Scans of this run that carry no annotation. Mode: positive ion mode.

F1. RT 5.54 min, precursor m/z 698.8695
<pre>
110.0717 26
120.0798 100
129.1010 76
136.0741 27
185.1657 89
197.1304 17
200.1396 20
213.1598 96
218.1451 26
227.1730 23
245.0754 20
261.1595 17
263.1023 35
267.1505 41
272.1684 18
358.1629 19
418.2624 19
593.3022 18
</pre>

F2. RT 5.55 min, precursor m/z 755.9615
<pre>
110.0706 54
120.0798 77
129.1023 100
136.0742 36
147.1148 36
159.0923 29
187.1442 45
201.1246 40
215.1027 30
244.1301 28
260.1078 39
260.1976 25
276.1630 27
300.1222 28
300.1925 30
373.1881 31
467.2572 25
755.9601 84
</pre>

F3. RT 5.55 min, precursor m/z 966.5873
<pre>
101.0733 42
129.0993 57
185.1261 41
201.1228 49
229.1179 45
244.1662 100
296.1967 79
314.2087 43
357.2466 73
385.2444 52
524.2830 52
526.2874 53
623.3593 43
627.3430 44
823.4859 44
839.5049 50
849.5184 42
966.5928 97
</pre>

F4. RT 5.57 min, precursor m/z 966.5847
<pre>
129.1019 41
183.1113 39
187.1471 37
201.1221 57
244.1663 100
296.1970 90
313.1848 38
314.2021 48
325.1889 37
357.2489 82
385.2457 57
453.2498 37
470.3305 37
623.3484 54
627.3411 55
726.4116 66
964.7313 42
966.5825 98
</pre>

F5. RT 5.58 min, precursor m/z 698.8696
<pre>
110.0680 62
120.0810 100
129.1023 83
136.0752 50
159.0922 38
185.1646 68
187.1420 47
199.1074 37
199.1760 28
200.1422 34
201.1242 51
213.1573 69
215.1373 50
217.0818 43
311.1771 29
409.2011 30
418.2794 35
444.2263 33
</pre>

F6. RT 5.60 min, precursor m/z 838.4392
<pre>
120.0827 34
129.1012 80
136.0751 29
159.0915 35
187.1068 26
200.1024 72
201.1039 27
218.1497 26
254.1458 27
271.1762 76
287.1349 26
297.1548 27
299.1701 50
365.2162 32
368.1932 67
386.2023 58
632.3737 100
633.3816 56
</pre>

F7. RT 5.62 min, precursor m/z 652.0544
<pre>
110.0706 79
124.0881 47
129.1009 100
143.1154 81
157.0997 32
159.0916 63
171.1119 40
173.1280 34
183.1453 37
187.1429 40
197.1313 31
201.1217 42
215.1404 32
244.1654 77
260.1065 36
370.1781 31
380.1793 33
603.0032 32
</pre>

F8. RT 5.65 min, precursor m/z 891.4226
<pre>
110.0731 21
120.0802 26
129.1061 22
136.0728 21
159.0908 100
217.1311 23
218.1018 18
226.1183 17
242.1134 25
259.1044 27
261.1527 24
276.1326 40
280.1229 16
284.1348 20
286.1081 17
344.1561 26
443.2022 17
446.2063 17
</pre>

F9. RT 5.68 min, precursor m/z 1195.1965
<pre>
129.1009 59
136.0737 54
159.0955 25
175.1188 26
249.1145 30
261.0971 25
347.2049 25
387.1870 30
446.2104 25
494.2702 75
515.2524 25
575.3041 34
722.3783 51
753.3048 29
1142.0519 26
1189.1769 28
1191.9945 26
1195.1970 100
</pre>

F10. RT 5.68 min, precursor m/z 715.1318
<pre>
120.0795 74
129.1016 79
147.1108 62
159.1124 45
167.0828 61
169.0596 50
185.0939 84
195.1093 42
201.1220 40
213.0868 38
244.0898 42
279.1865 41
284.0885 42
298.1747 42
316.1485 45
557.3652 100
558.3608 58
704.4383 53
</pre>

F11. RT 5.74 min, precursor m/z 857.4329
<pre>
120.0787 79
129.1012 100
136.0754 59
183.1141 34
200.1390 43
201.1215 30
227.1788 46
228.1355 38
245.1310 32
263.1390 55
323.2100 36
339.1658 30
341.2212 30
356.1898 41
462.2660 34
467.2230 38
554.2462 33
717.3619 38
</pre>

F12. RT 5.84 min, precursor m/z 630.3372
<pre>
110.0713 76
120.0803 27
147.1129 39
185.1640 100
201.1191 35
218.1507 38
229.1015 26
235.1085 23
242.1522 26
267.1111 27
285.1331 22
328.1802 26
342.1812 23
414.1747 22
418.2669 24
501.2138 21
529.2098 33
554.2415 33
</pre>

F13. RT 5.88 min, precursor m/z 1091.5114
<pre>
129.1010 54
136.0751 46
174.0558 29
187.1412 37
216.1005 35
234.1245 45
288.0998 36
337.2541 44
462.2639 99
538.2794 38
554.2416 57
560.2581 61
717.4339 30
773.9775 34
824.4975 37
825.0068 51
1048.5846 38
1091.5122 100
</pre>

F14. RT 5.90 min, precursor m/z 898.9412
<pre>
120.0819 50
129.1017 100
146.0618 34
187.0717 29
213.1601 29
216.0958 33
262.1187 30
288.1063 55
337.2569 32
344.1772 28
462.2670 86
500.2198 31
554.2460 45
560.2712 33
591.3521 27
717.9230 35
768.4560 30
774.0018 27
</pre>

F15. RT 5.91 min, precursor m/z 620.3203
<pre>
289.9409 7
290.9270 7
331.9537 11
351.9614 8
372.1675 8
391.9741 8
393.9696 24
395.9597 8
413.9775 14
415.9741 14
455.9877 21
457.9825 10
475.9933 19
477.9879 39
540.0052 100
541.0046 9
558.0151 37
559.0179 6
</pre>

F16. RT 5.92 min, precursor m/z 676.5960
<pre>
110.0711 21
120.0805 46
129.1013 33
136.0760 19
159.1116 100
184.0382 15
185.1654 21
187.1082 90
201.1259 35
213.1608 24
217.0799 13
300.1466 14
302.1406 18
380.2353 13
384.3014 16
526.2184 15
554.2411 21
555.2508 16
</pre>

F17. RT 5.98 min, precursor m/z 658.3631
<pre>
110.0695 27
120.0797 35
129.1007 51
132.0785 22
143.1162 32
153.0665 21
156.0804 24
169.0977 48
171.1099 25
173.1297 23
187.1093 32
215.1383 24
226.1199 22
397.2003 24
494.2188 22
561.2583 25
573.3066 100
597.2810 21
</pre>

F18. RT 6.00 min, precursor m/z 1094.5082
<pre>
120.0788 12
129.1015 13
136.0738 17
185.0929 14
228.1353 20
229.1545 100
230.1559 16
244.0857 13
299.1750 13
300.1121 22
325.1873 11
344.1784 17
345.1882 19
404.2548 13
472.2258 12
619.3121 15
980.9424 12
1094.5171 31
</pre>

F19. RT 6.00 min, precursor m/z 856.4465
<pre>
110.0709 29
120.0798 100
129.1020 60
173.0925 25
197.1275 29
200.1375 24
201.1223 35
203.1385 24
230.0724 74
241.0850 24
242.1503 33
343.1622 45
394.2116 23
401.2032 28
509.2630 27
622.0103 26
649.8773 24
799.4093 24
</pre>

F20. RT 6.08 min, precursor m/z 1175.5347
<pre>
110.0697 46
120.0794 98
129.1011 26
136.0754 30
155.0900 22
187.1080 100
191.1158 31
219.1106 20
412.2947 20
511.9029 20
524.0623 26
527.4868 27
532.8954 21
550.1086 26
550.2748 36
659.3490 34
687.3682 22
694.1076 23
</pre>

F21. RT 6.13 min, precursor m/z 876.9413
<pre>
120.0799 24
129.1033 22
136.0741 25
171.1098 17
186.0858 19
187.0754 18
214.1162 30
235.1051 18
285.1546 25
302.1358 21
330.1278 93
331.1297 24
401.1649 100
402.1671 21
500.2338 32
569.2587 18
587.2597 20
747.3739 20
</pre>

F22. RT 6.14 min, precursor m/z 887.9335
<pre>
120.0789 37
129.1011 28
136.0739 24
173.1269 21
200.1400 20
201.1244 25
233.1629 18
259.0909 28
288.1300 18
302.1324 25
330.1294 81
331.1364 26
401.1660 100
402.1675 21
645.3494 17
727.3603 20
879.4728 17
887.9257 79
</pre>

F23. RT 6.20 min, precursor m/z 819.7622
<pre>
120.0823 89
129.1024 65
136.0750 98
183.1457 40
189.0835 40
200.1444 45
201.1217 54
215.1384 39
226.1186 53
240.1291 51
244.0929 49
258.1069 53
342.1977 51
371.1845 47
448.2601 39
782.3792 42
791.3793 50
819.7679 100
</pre>

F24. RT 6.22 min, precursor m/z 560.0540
<pre>
104.0531 18
110.0691 21
129.1023 97
136.0760 78
158.0903 20
175.1176 74
183.1112 25
199.1782 18
201.1220 100
203.0999 19
229.1186 54
260.1418 47
269.1243 29
287.1337 24
365.1800 20
388.1803 25
405.2078 31
518.2912 61
</pre>

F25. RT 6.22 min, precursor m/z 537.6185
<pre>
129.1018 29
136.0747 59
141.1026 18
156.1005 10
158.0901 11
171.0775 14
175.1193 17
189.0853 18
201.1235 100
202.1250 10
217.0816 24
251.1012 17
260.1388 9
279.0971 11
287.1333 14
380.1435 25
405.2041 11
518.2903 17
</pre>

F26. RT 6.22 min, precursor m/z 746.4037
<pre>
115.0896 27
120.0802 31
129.1034 100
136.0748 87
159.0905 31
175.1152 36
181.0627 26
189.0886 29
200.1358 28
201.1199 44
229.1162 39
287.1339 27
314.1644 26
342.2011 35
518.2869 26
631.3715 64
632.3857 50
746.4067 72
</pre>

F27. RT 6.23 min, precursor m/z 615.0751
<pre>
112.0740 23
120.0802 43
129.1019 100
136.0733 78
140.0796 34
141.0653 26
157.1348 28
183.1139 24
201.1244 33
203.1073 31
229.1170 56
231.0933 23
240.1382 22
255.1064 22
260.1414 39
378.1697 32
443.3018 26
465.2214 23
</pre>

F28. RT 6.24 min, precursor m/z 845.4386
<pre>
101.0705 40
110.0710 62
120.0798 61
129.1035 71
136.0743 41
185.1641 36
201.1079 33
213.1575 42
219.1337 100
229.1031 40
242.1481 49
329.1821 41
347.1868 34
470.2449 37
688.3615 67
741.3541 41
786.9067 31
836.4401 31
</pre>

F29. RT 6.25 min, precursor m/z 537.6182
<pre>
129.1015 36
136.0753 100
141.1038 18
175.1178 32
180.0549 19
201.1248 79
203.1040 20
217.0831 23
226.1523 18
251.1048 27
279.0941 28
360.1984 23
380.1356 22
383.8099 17
423.2863 26
486.3228 18
503.2112 18
518.2930 25
</pre>

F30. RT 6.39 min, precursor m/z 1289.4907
<pre>
120.0796 100
121.0819 30
136.0703 30
159.0740 28
165.1010 34
183.1492 42
258.1064 35
334.1395 31
340.1900 28
406.2306 58
411.2650 29
601.3205 34
811.4617 77
812.4684 32
910.4976 35
1237.2555 29
1276.8390 31
1286.6287 30
</pre>

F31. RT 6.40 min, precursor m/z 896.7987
<pre>
102.0520 29
120.0819 51
129.1025 100
136.0760 65
160.0934 26
169.0936 29
183.1136 41
187.1061 31
187.1435 33
201.1241 27
215.1421 34
216.0983 40
221.0943 29
226.1202 29
233.0974 27
240.1334 25
244.0912 29
824.4921 30
</pre>

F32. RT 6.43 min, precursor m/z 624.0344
<pre>
289.9424 1
290.9262 1
331.9548 2
351.9585 2
373.9637 1
393.9683 4
413.9772 4
415.9713 3
455.9866 3
457.9817 1
475.9922 4
477.9891 5
478.9882 1
540.0050 18
541.0084 2
558.0154 5
622.0283 100
624.0316 3
</pre>

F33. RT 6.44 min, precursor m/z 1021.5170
<pre>
110.0703 49
120.0789 51
129.1024 100
130.0641 67
136.0740 40
159.0913 100
187.0696 30
200.1009 25
201.1220 28
215.1392 26
221.1283 24
229.1154 27
230.1157 24
233.1347 31
262.1198 23
355.1930 24
854.4549 31
1016.4589 24
</pre>

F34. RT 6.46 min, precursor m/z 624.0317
<pre>
289.9424 1
331.9539 1
351.9579 1
393.9690 3
413.9780 2
415.9710 2
455.9871 3
475.9910 3
477.9884 7
540.0050 16
541.0071 2
558.0161 4
622.0275 100
624.0297 3
</pre>

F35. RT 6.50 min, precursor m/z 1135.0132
<pre>
110.0682 43
120.0786 61
129.1015 43
130.0639 49
136.0757 30
159.0900 100
183.1131 16
201.1256 39
215.1401 20
217.1350 19
234.1283 20
235.1157 18
302.1161 17
355.1972 17
385.2092 22
544.2593 19
808.4553 18
876.4172 18
</pre>

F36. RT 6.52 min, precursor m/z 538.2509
<pre>
111.0774 10
120.0792 8
277.0831 10
320.1078 8
359.2053 8
381.8742 9
410.8286 9
422.7532 8
447.8088 8
463.0428 9
485.2551 8
487.5639 8
502.2274 15
517.7907 9
520.2441 24
521.2289 17
536.2361 17
538.2473 100
</pre>

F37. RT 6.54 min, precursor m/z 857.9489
<pre>
110.0713 94
120.0798 75
129.1012 100
136.0733 91
159.0910 75
183.1076 39
185.1254 33
201.1236 39
221.0861 34
240.1360 33
254.1469 48
258.1047 36
392.1588 32
457.7736 31
519.2866 41
640.3073 31
770.3878 29
813.7889 32
</pre>

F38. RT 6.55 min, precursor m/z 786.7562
<pre>
110.0720 32
120.0791 56
129.1013 76
136.0769 38
159.0913 37
183.1513 39
184.0734 100
246.1451 65
284.1167 36
325.1835 30
326.1740 57
456.2810 37
457.2836 30
521.2362 35
614.3325 38
657.2239 30
678.8529 43
679.3557 33
</pre>

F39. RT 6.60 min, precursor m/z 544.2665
<pre>
264.1425 8
295.2416 8
321.2542 13
339.2670 10
471.2415 8
488.2499 9
508.2389 20
509.2568 9
511.7674 8
519.2083 9
524.2435 10
526.2545 13
527.2634 16
528.2516 10
536.1960 8
538.2563 14
541.2665 11
544.2645 100
</pre>

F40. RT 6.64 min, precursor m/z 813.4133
<pre>
110.0684 35
111.0901 28
119.0456 34
120.0807 100
129.1026 77
136.0758 67
159.0891 51
173.1288 46
184.0760 79
187.1450 38
244.1391 31
246.1405 31
330.1273 36
401.1656 74
464.2797 37
492.2687 33
500.2322 40
804.8662 32
</pre>

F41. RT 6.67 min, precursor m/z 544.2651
<pre>
109.1021 7
138.0876 7
147.1177 7
149.1386 9
207.9970 8
323.2207 7
339.2622 13
339.3205 7
356.1307 7
406.8171 8
441.0336 7
508.2475 14
518.2142 8
526.2527 16
538.2628 9
539.2578 9
542.2504 10
544.2656 100
</pre>

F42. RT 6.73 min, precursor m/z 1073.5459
<pre>
110.0723 40
129.1025 72
130.0638 90
136.0745 33
147.1168 33
159.0922 73
160.0738 43
201.1255 54
204.0861 36
217.1193 100
221.1234 43
227.1717 45
245.1330 38
345.2097 60
428.2093 34
464.2809 36
853.1141 40
1068.4686 35
</pre>

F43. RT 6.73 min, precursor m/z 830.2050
<pre>
103.0521 34
110.0721 41
120.0805 56
129.1024 97
136.0749 100
159.0793 51
167.0865 31
169.1331 33
187.1087 33
197.1257 34
201.1218 28
230.1136 63
254.1485 32
312.1465 29
315.2036 35
316.2103 33
329.1825 32
654.0388 30
</pre>

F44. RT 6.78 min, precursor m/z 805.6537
<pre>
110.0703 27
120.0803 40
129.1022 100
136.0757 60
143.1157 29
159.0914 43
169.0971 28
169.1319 28
173.1275 30
183.1461 34
199.1059 26
201.1239 40
211.1142 27
212.1038 38
245.0746 26
262.1151 32
300.1587 31
798.4014 30
</pre>

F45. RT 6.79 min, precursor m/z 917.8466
<pre>
110.0687 66
119.0434 29
120.0786 93
129.1015 76
130.0657 32
130.1037 28
136.0750 100
157.1002 30
159.0894 29
172.0765 28
197.1275 29
199.1452 30
212.1025 34
217.1392 27
228.1374 31
229.1153 40
286.1695 27
456.1956 32
</pre>

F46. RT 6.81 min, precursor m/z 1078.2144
<pre>
101.0720 35
110.0707 39
120.0801 100
129.1008 86
159.0896 35
159.1128 40
200.1065 33
217.1357 34
226.1166 36
227.0988 32
231.1324 61
378.1732 32
428.2404 35
584.2718 33
868.4468 33
870.7533 32
884.4685 34
1075.2129 33
</pre>

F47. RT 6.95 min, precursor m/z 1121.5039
<pre>
120.0799 73
129.1013 24
133.0585 41
136.0748 24
187.1410 26
199.1060 23
215.1376 28
227.1010 31
229.0815 51
231.0995 37
235.1083 31
244.0930 100
246.1100 43
250.1194 24
357.1398 69
357.1725 41
470.2258 39
709.3423 25
</pre>

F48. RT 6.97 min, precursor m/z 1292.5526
<pre>
120.0799 44
129.0991 31
216.0952 22
218.1488 22
226.0818 23
229.0807 53
230.0818 23
231.0900 22
244.0937 100
245.0940 30
246.1090 51
247.0708 30
319.1966 46
357.1356 73
358.1367 23
442.2303 22
470.2244 56
571.2708 27
</pre>

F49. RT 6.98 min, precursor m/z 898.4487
<pre>
104.0547 18
110.0714 19
120.0811 66
121.0817 29
129.1020 100
136.0751 37
159.0895 41
171.0784 23
173.1284 42
174.1296 24
197.1261 19
201.1217 52
202.0781 26
221.1285 20
229.1136 19
316.1544 21
356.2059 21
887.4986 18
</pre>

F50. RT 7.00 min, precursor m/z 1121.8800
<pre>
120.0794 38
129.1001 39
133.0608 28
136.0758 50
199.1082 38
216.1005 25
227.0659 38
227.1004 42
228.1352 26
229.0841 27
235.1071 24
242.1497 22
244.0923 90
246.1073 30
319.1971 34
326.1349 21
357.1429 100
470.2234 60
</pre>

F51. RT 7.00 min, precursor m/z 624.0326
<pre>
289.9443 1
331.9544 2
351.9621 2
393.9702 3
395.9673 1
413.9780 2
415.9730 2
455.9864 3
457.9806 1
475.9932 4
477.9884 6
540.0051 13
541.0064 2
558.0162 4
622.0291 100
624.0302 3
</pre>

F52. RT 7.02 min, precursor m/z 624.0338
<pre>
289.9427 1
331.9536 2
351.9606 2
353.9560 1
393.9712 3
395.9662 1
413.9742 3
415.9711 2
455.9868 3
475.9926 4
477.9901 7
540.0054 14
541.0082 2
558.0166 5
622.0291 100
624.0317 3
</pre>

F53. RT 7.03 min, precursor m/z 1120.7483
<pre>
104.0526 20
114.0534 24
120.0806 46
129.1011 35
133.0615 21
136.0757 21
201.0871 29
201.1223 23
227.1042 50
229.0815 31
235.1063 26
244.0907 100
246.1070 47
250.1224 20
357.1407 63
358.1403 27
470.2254 26
628.3647 20
</pre>

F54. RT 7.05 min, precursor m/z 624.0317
<pre>
289.9451 1
331.9531 1
351.9608 2
373.9636 1
393.9704 4
413.9776 3
415.9722 2
416.9606 1
455.9880 4
457.9834 1
475.9944 4
477.9905 5
540.0066 12
541.0078 2
558.0157 5
622.0291 100
624.0314 3
</pre>

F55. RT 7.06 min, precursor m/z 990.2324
<pre>
104.0511 29
110.0726 45
120.0807 94
129.1013 88
133.0567 31
136.0759 42
159.0935 60
197.1253 29
199.1072 57
211.0739 35
231.0932 32
242.1490 34
244.0922 100
246.1113 41
314.1565 31
346.1145 36
581.2872 32
956.4856 29
</pre>

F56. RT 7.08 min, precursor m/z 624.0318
<pre>
289.9419 2
309.9523 1
331.9557 2
353.9563 1
393.9714 3
413.9767 2
415.9710 2
455.9888 3
475.9937 3
477.9890 4
540.0054 12
541.0070 2
558.0140 4
622.0289 100
624.0305 3
</pre>

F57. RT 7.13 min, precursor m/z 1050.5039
<pre>
110.0714 55
120.0832 41
129.1029 100
136.0756 94
173.1290 40
183.1135 39
185.0927 41
185.1265 37
201.1260 70
215.1394 38
226.0793 53
227.1049 36
228.1354 51
242.1092 39
244.0958 40
244.1334 42
246.1042 51
861.4554 36
</pre>

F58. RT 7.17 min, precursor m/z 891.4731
<pre>
110.0684 48
120.0799 97
129.1022 100
136.0757 61
155.0823 41
156.0760 36
159.0881 24
159.1122 44
187.1045 30
197.1284 22
201.1234 23
213.0871 24
243.1368 31
244.0937 27
244.1276 22
258.1505 21
316.1523 30
328.1074 24
</pre>

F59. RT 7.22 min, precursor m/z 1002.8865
<pre>
120.0800 82
129.0988 100
136.0751 75
138.0547 37
155.0786 33
159.0900 57
201.1264 47
212.1474 36
217.1154 32
241.0804 31
242.1090 33
271.1361 32
484.1896 35
663.8736 33
893.6951 36
916.6813 32
928.2929 35
932.0742 42
</pre>

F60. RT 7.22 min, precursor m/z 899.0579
<pre>
102.0534 24
120.0797 57
129.1001 100
130.0637 38
136.0735 38
159.0938 65
173.1280 42
201.0849 22
201.1232 53
213.0799 27
213.1563 27
226.1184 24
240.1341 34
242.1465 24
244.0838 32
252.0985 29
600.2648 26
603.2917 24
</pre>

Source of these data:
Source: Mus musculus
Instrument: maXis
Preparation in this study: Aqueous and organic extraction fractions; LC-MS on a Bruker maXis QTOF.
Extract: aqueous
Project: Mouse dataset
